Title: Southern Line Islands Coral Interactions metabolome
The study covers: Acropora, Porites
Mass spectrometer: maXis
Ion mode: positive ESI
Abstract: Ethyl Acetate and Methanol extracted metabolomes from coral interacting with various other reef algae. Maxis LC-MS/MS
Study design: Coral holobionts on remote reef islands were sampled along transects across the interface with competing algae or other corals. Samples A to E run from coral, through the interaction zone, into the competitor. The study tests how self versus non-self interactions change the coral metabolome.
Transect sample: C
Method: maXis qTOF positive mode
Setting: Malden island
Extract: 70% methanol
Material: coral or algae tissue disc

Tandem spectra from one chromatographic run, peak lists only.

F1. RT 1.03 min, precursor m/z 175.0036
strong (>30%): 175.004 138.983 120.976 122.968 156.994 113.985 107.010 97.974 102.943 121.972 142.985 116.949 137.969 139.990

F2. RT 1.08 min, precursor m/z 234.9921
strong (>30%): 217.989 136.949 194.008 137.124 169.006 175.013 106.081 124.991 198.969 113.009 217.969 200.957 150.986 216.971

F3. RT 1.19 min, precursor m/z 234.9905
strong (>30%): 198.965 214.981 136.950 179.139 107.065 202.004 213.001 136.017 201.975 154.959 159.147 208.968 232.964 227.006

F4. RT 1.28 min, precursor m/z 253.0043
strong (>30%): 234.992 216.978 211.966 230.966
medium (5-30%): 164.952 165.969 116.947 160.839 209.985 236.973 149.028 194.910 200.944 217.971

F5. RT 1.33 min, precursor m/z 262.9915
strong (>30%): 216.980 198.959 200.978 148.992 220.926 226.970 145.010 206.962 233.907 234.970 182.963 234.998 217.974 146.936

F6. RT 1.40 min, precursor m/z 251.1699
strong (>30%): 216.978 234.992 198.966 208.971 136.091 133.124 138.986 195.945 201.029
medium (5-30%): 181.950 168.941 120.970 142.935 235.994

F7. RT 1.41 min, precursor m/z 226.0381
strong (>30%): 157.000 138.986 97.982 143.016 104.983 110.139 101.970 121.974 172.005 106.972 116.992 124.985 158.999 115.997

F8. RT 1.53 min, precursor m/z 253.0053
strong (>30%): 198.964 216.982
medium (5-30%): 234.991 183.942 177.942 148.941 140.950 236.990 162.964 158.999 160.055 171.137 212.961 175.015

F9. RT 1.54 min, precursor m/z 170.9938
strong (>30%): 116.951 134.963 105.966 152.976 100.092 162.944 110.025 162.003

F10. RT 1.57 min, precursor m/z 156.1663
strong (>30%): 134.003 125.005 106.983 97.972 116.949
medium (5-30%): 120.965 115.989 125.087 88.965 125.999

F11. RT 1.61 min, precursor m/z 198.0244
strong (>30%): 174.999 138.974 156.984 138.989 140.983 134.963
medium (5-30%): 122.974 120.974 177.006 139.975 158.032 141.975 175.998 148.972

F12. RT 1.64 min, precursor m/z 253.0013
strong (>30%): 234.989 216.978 198.967 199.958 236.975 236.996 165.930
medium (5-30%): 107.008 157.005 177.056 76.990 112.150 193.144 218.991

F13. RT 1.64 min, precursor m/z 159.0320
strong (>30%): 115.989 134.003 146.999 134.970 117.091 98.978 128.954 88.965
medium (5-30%): 138.981

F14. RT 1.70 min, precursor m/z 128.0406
strong (>30%): 116.949 118.986 70.831
medium (5-30%): 72.142

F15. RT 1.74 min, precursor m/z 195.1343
strong (>30%): 156.991 138.977 148.106 120.961
medium (5-30%): 105.964 190.912 175.002 160.925 179.019 176.958 113.959 171.064 144.926 159.937

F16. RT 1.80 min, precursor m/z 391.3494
strong (>30%): 149.044 305.938 300.945 352.924 372.955 236.998 249.841 333.227 357.429 351.889 355.963 206.201
medium (5-30%): 389.313 307.904

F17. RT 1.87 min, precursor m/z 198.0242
strong (>30%): 138.977 156.996 175.004
medium (5-30%): 120.978 156.019 122.974 176.006 178.008 174.047 96.954 157.025 152.996 177.019 140.985

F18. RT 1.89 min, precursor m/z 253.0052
strong (>30%): 234.993 198.962 216.977
medium (5-30%): 178.960 196.171 228.944 147.939 236.991 213.958 217.980 218.972 145.142 116.867 199.951

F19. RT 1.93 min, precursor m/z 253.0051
strong (>30%): 234.991 198.962 216.978 152.976 199.965
medium (5-30%): 182.939 203.960 208.971 231.963 186.959 185.029 236.982 222.954 221.207

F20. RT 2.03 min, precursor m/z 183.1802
strong (>30%): 116.992 126.994 115.987 97.972 123.116 106.983 125.096 146.992 138.983 120.973 98.978 162.956
medium (5-30%): 175.015 101.970

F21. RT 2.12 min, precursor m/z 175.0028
strong (>30%): 138.976 120.975 175.002 156.988 116.956 100.974 130.028
medium (5-30%): 140.978 87.952 144.984 157.009 116.996

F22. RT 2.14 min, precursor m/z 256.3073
strong (>30%): 236.990 234.978 194.939 146.941 180.982 210.976 174.938 200.955 145.015 165.940 234.928 136.996 202.935 218.969

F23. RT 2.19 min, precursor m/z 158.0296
strong (>30%): 97.974 107.009 115.985
medium (5-30%): 104.967 134.000 117.000 86.016 106.981 122.009 98.992 117.915

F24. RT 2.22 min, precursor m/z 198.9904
strong (>30%): 116.994 175.012 138.977 156.992 123.985 175.924 110.029 123.067 158.986 136.959 121.977 177.984 181.089 155.113

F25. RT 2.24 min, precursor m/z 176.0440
strong (>30%): 138.976 94.915 98.006 122.972 149.978 140.980 116.999 153.980 156.988 156.004 97.968 131.024 145.087 120.959

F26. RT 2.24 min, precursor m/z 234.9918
strong (>30%): 149.196 164.960 134.003 178.960 180.953 231.990 109.010 120.974 122.993 80.893 190.170 216.976 105.052 115.028

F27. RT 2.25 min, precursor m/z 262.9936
strong (>30%): 216.978 234.994 250.965 200.984 136.947 224.977 206.947 244.976 180.936 213.920 87.950 152.975 151.108 218.972

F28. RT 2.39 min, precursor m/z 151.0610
strong (>30%): 134.965 135.966 116.954

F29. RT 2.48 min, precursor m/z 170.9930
strong (>30%): 116.950 88.027 145.956 128.981
medium (5-30%): 104.963 88.929 116.999

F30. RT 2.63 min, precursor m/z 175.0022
strong (>30%): 156.987 138.975 140.985
medium (5-30%): 93.003 159.002 94.979 163.002 122.968 135.034 163.939 175.002 115.991 117.956 130.030

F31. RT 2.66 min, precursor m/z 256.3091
strong (>30%): 198.954 234.982 187.038 235.981 165.938 200.955 189.085 142.975 236.992 107.100 132.924 194.968 148.097 252.997

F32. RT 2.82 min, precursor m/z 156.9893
strong (>30%): 124.993 115.987 112.980 143.012 107.977 137.117 97.974
medium (5-30%): 116.992 106.979 112.019 134.000 135.998 107.018 154.972

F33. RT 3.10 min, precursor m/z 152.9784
strong (>30%): 134.963 118.988 110.989 116.950

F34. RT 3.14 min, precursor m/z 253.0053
strong (>30%): 198.960 234.989 180.950 238.957 152.970 217.971 159.057 176.993 216.972 158.934 201.012 200.956 148.972 151.169

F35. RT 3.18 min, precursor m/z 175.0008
strong (>30%): 156.985 138.973 140.983 145.978 111.031 135.095 134.965 138.850 119.003
medium (5-30%): 106.979 141.980 157.982 119.079 133.986

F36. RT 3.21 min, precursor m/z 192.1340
strong (>30%): 106.081 150.115 156.988 167.988 116.951 138.976 128.065 107.105 134.086
medium (5-30%): 131.095 108.097 129.980 181.105 121.941

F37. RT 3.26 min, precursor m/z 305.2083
strong (>30%): 305.209 269.957 260.942
medium (5-30%): 222.996 230.978 273.984 246.945 223.942 259.955 287.217 250.896 49.046 252.057 107.984

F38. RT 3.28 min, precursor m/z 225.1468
strong (>30%): 138.986 183.982 116.996 116.947 134.967 166.989 168.928 175.020 184.998 176.921 114.975 146.043 148.977 169.975

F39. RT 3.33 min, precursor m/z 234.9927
strong (>30%): 234.990 216.981 193.980 190.912 145.027 154.962 133.998 151.968 120.100 134.967 203.966 166.983 200.919 119.105

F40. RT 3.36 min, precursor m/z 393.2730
strong (>30%): 393.278 56.013 149.049 320.909 329.221
medium (5-30%): 215.940 249.215 243.007 336.925 123.069 150.054 307.189 312.159 267.985

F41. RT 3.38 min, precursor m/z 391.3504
strong (>30%): 149.048 326.112 303.925 336.955 99.061
medium (5-30%): 359.924 389.321 323.912 278.281 366.959 284.935 310.200 361.266 197.106

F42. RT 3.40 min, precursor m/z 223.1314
strong (>30%): 185.000 138.985 140.988 192.138 221.115 123.098 136.956 169.088 209.126 123.990 148.989 170.996 175.019 181.110

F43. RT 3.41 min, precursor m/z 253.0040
strong (>30%): 234.990 198.963 216.975 119.072 199.966 120.987 173.184 226.232 236.975 235.936 106.971 124.027 164.990 157.020

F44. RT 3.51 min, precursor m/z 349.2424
strong (>30%): 349.242
medium (5-30%): 329.958 290.923 295.928 259.061 205.964 268.947 135.136 197.167 243.921 244.910 109.120 216.900 299.989

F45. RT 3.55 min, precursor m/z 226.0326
strong (>30%): 157.000 138.989 165.003 104.981 114.970 102.976 100.978 148.976 130.976 143.984
medium (5-30%): 136.959 195.942 178.950 193.085

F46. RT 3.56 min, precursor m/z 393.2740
strong (>30%): 393.276
medium (5-30%): 149.048 309.979 327.169 335.236 322.916 346.907 335.907 391.286 335.148 129.122 270.922 315.993 374.872

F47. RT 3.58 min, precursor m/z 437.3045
strong (>30%): 316.939 354.961 113.085 153.040 282.892 264.921 127.056 318.955 322.906 288.933 331.279 283.009 109.116 342.911

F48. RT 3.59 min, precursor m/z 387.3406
strong (>30%): 205.170 282.939 200.214 297.945 149.048 292.180 267.926 271.211 336.929 119.003 141.047 318.958 310.936 375.978

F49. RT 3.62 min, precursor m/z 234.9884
strong (>30%): 198.962 111.048 130.997 125.959 143.972 217.973 223.906 231.981 162.117 150.985 157.001 190.941 183.936 180.950

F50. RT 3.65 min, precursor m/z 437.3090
strong (>30%): 437.314
medium (5-30%): 255.912 435.373 398.955 323.192 320.090 435.331 166.058 297.910 297.073 174.128 260.177 373.247 301.142

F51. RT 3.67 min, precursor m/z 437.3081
strong (>30%): 437.311
medium (5-30%): 357.432 362.057 291.244 221.127 419.265 271.155 319.922 380.927 125.154 254.189 340.872 405.237 230.102

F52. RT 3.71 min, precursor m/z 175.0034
strong (>30%): 138.979 116.949 175.005 156.989 135.004 105.089 116.994 90.921 147.125 97.015 172.135 92.919 140.988
medium (5-30%): 139.973

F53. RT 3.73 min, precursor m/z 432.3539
strong (>30%): 133.108 265.891 339.084 350.974 249.923 278.912 302.238 388.430 321.887 299.948 244.941 93.013 245.029 182.777

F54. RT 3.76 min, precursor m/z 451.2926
strong (>30%): 451.295 391.260 361.005 233.162 250.004 290.923
medium (5-30%): 449.275 361.224 395.270 197.164 354.912 375.944 382.919 430.932

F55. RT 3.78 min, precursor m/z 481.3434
strong (>30%): 481.342
medium (5-30%): 128.133 218.189 253.089 207.096 451.674 321.941 459.154 216.238 306.896 307.203 452.279 466.404 164.937

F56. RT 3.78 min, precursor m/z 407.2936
strong (>30%): 407.292 405.237
medium (5-30%): 337.953 348.198 142.017 261.173 265.106 187.092 301.211 100.968 251.076 288.879 341.298 173.155

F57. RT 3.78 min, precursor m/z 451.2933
strong (>30%): 451.293
medium (5-30%): 391.261 303.199 221.163 341.887 342.855 248.976 280.130 290.997 382.911 328.189 446.814 332.388 392.710

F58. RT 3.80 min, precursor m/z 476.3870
strong (>30%): 133.108 237.111
medium (5-30%): 361.013 128.061 134.113 368.123 406.906 410.399 428.864 438.868 131.092 274.007 318.923 171.137

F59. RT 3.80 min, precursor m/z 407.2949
strong (>30%): 407.294
medium (5-30%): 404.396 381.401 217.114 330.938 341.287 370.434 109.083 340.269 190.143 169.848 405.245 244.250 270.916

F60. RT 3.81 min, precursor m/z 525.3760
strong (>30%): 525.375
medium (5-30%): 316.107 382.424 418.894 201.130 424.887 445.158 211.178 337.218 358.981 422.372 523.336 342.152 408.912

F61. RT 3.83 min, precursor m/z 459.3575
strong (>30%): 133.110 375.940 346.951 177.167 150.075 326.974 416.872 338.952 341.228 129.128 277.150 383.456 278.962 304.918

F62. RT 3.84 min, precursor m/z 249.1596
strong (>30%): 227.143 185.000 69.086
medium (5-30%): 191.970 123.136 145.041 186.961 109.081 117.982 221.963 147.016 178.120 120.045 190.967

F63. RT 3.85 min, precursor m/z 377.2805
strong (>30%): 377.278 291.976
medium (5-30%): 375.255 336.940 184.042 128.966 261.984 253.181 299.917 330.870 215.104 278.909 204.857 354.979

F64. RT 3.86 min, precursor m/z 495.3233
strong (>30%): 495.328 252.915 303.197 337.262 329.087 362.921 470.919
medium (5-30%): 302.044 207.145 248.989 311.091 343.390 327.208 384.880

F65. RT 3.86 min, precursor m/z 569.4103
strong (>30%): 569.410 370.901 473.996 296.164 213.196 249.196 544.877 229.791 356.966 392.422 394.879 379.282 398.868 439.811

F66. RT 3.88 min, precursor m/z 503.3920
strong (>30%): 133.109 132.104 284.928 177.145 316.025 414.943 309.226 129.124 272.185 350.944 418.189 185.123 324.962 364.919

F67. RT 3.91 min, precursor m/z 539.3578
strong (>30%): 539.360 364.820
medium (5-30%): 387.387 360.124 282.882 323.163 265.177 537.393 272.218 479.319 204.088 363.209 464.810 428.926

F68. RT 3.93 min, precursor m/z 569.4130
strong (>30%): 569.411
medium (5-30%): 466.894 390.241 426.945 465.931
weak (<5%): 367.780 235.138 425.212 440.864 496.225 551.897 426.690 461.140 380.185

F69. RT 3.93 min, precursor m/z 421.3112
strong (>30%): 421.314
medium (5-30%): 203.055 281.909 321.951 286.900 407.280 308.981 270.899 331.880 120.102 213.987 238.148 308.180 355.268

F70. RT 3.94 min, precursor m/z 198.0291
strong (>30%): 156.992 138.985 120.973 140.983 174.998 177.012 139.976 152.978 159.002 175.016 116.928 172.078 193.027 167.099

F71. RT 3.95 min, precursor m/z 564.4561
strong (>30%): 133.107 428.386 283.066 177.141
medium (5-30%): 418.442 457.556 314.989 131.092 268.174 403.904 562.737 391.855 258.133 367.131

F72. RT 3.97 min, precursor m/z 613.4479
strong (>30%): 613.443
medium (5-30%): 514.822 455.804 460.909 215.177 417.290 505.142 554.894 376.925 442.931 533.815 383.145 496.842 515.895

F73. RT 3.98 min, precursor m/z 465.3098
strong (>30%): 465.309 338.971 337.309 278.979 246.198 365.379 223.147 195.132 213.202 197.167 406.336 175.149 309.156 329.325

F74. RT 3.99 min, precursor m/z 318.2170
strong (>30%): 205.162
medium (5-30%): 316.246 182.181 128.830 271.962 75.015 128.094 175.178 251.941 162.972 272.057 298.113 171.022 81.875

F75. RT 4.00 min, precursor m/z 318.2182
strong (>30%): 205.165 316.240 210.181 213.147 256.166 234.943 303.124 105.087 203.052 228.171 299.241 207.149 185.058 195.126

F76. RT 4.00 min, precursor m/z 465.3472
strong (>30%): 465.344
medium (5-30%): 372.670 221.115 319.752 377.037 355.411 234.147 277.916 322.209 365.196 227.170 241.227 202.038 231.169

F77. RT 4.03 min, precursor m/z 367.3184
strong (>30%): 185.143 205.165
medium (5-30%): 243.899 339.004 204.114 281.017 156.168 209.109 248.983 178.152 183.179 309.940 127.058 186.151

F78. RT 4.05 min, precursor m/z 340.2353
strong (>30%): 340.233 209.092 204.939 104.124 281.915 258.942 203.901 233.104 142.911 325.957 337.741 316.949 190.055 165.190

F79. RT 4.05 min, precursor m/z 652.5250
strong (>30%): 133.104 491.042 495.716 335.294 89.072 461.071 616.409 118.999 221.177 563.016 491.991 561.798 107.986 312.265

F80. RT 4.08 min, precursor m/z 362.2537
strong (>30%): 362.252 156.165
medium (5-30%): 258.990 183.182 341.927 270.955 330.956 296.243 360.249 280.917 299.000 240.133 262.955 278.062

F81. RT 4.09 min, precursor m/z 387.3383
strong (>30%): 205.165
medium (5-30%): 178.149 206.169 179.152
weak (<5%): 223.181

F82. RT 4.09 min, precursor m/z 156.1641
strong (>30%): 134.003 98.972 106.991 124.991 152.986
medium (5-30%): 116.949

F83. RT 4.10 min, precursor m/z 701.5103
strong (>30%): 701.511
medium (5-30%): 460.063 461.986 580.785 343.899 476.986 576.155 504.355 699.829 542.640 615.841 421.276 559.668 650.862

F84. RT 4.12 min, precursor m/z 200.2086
strong (>30%): 138.975 175.002 134.984 177.012 157.018 122.965 156.990 105.966 96.951 139.009
medium (5-30%): 158.994 106.997 189.115 116.997

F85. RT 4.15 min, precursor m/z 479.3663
strong (>30%): 479.363
medium (5-30%): 92.073 469.159 329.401 329.922 145.123 254.948 407.284 477.344 304.922 442.977 158.124 295.165 360.359

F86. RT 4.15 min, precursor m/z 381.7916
strong (>30%): 284.965 323.199 360.249 180.920 227.023 287.902 183.181 300.910 302.981 329.990 363.988 133.105 177.136 314.364

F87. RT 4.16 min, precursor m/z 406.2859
strong (>30%): 406.288
medium (5-30%): 133.109 284.152 351.978 144.096 147.107 178.146 382.280 226.032 269.881 378.096 205.165 384.919 388.933

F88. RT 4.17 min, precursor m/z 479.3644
strong (>30%): 479.365
medium (5-30%): 258.008 417.083 459.368 376.059 396.661 361.016 365.246 439.081 355.426 430.936 253.082 389.196 442.361

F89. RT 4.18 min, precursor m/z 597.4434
strong (>30%): 597.448 453.253
medium (5-30%): 377.969 452.889 107.990 194.968 313.225 522.853 595.434 420.868 366.091 360.045 388.054 413.327

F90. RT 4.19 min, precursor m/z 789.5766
strong (>30%): 789.580 587.949 422.298 301.083
medium (5-30%): 637.314 632.204 430.135 616.097 689.473 492.322 689.165 576.824 658.936 775.533

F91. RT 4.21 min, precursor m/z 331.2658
strong (>30%): 331.266
medium (5-30%): 329.244 219.036 133.119 198.172 149.155 225.150 252.073 120.104 223.969 132.988 240.207 148.106 329.286
